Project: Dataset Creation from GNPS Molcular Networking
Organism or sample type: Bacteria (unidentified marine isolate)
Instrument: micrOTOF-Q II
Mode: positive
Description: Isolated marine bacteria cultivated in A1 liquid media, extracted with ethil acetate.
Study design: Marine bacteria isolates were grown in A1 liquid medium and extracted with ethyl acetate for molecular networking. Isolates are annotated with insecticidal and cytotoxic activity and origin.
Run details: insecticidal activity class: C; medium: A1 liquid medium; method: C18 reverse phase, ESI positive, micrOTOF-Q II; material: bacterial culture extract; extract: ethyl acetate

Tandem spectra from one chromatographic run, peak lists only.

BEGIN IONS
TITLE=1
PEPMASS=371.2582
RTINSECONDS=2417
353.251 30
329.177 100
327.063 30
287.054 34
286.001 35
157.103 32
120.962 30
109.036 32
101.055 97
91.059 42
END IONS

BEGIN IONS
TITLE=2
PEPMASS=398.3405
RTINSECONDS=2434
398.337 100
382.332 10
365.257 11
357.935 11
343.120 9
341.336 12
339.286 14
285.044 11
109.097 12
98.099 27
END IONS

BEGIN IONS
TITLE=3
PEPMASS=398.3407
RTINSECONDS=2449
398.343 100
383.340 16
359.224 18
339.890 14
325.032 13
299.165 19
105.033 23
100.942 13
98.098 26
92.052 20
END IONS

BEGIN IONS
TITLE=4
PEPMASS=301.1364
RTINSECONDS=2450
301.136 100
299.044 27
282.138 21
248.236 15
145.969 18
136.975 16
133.097 28
115.035 20
99.030 17
91.045 17
END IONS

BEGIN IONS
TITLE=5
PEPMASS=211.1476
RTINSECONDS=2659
141.055 27
140.048 14
127.089 18
122.085 14
116.058 29
115.048 79
114.087 21
104.046 16
98.058 100
97.030 14
END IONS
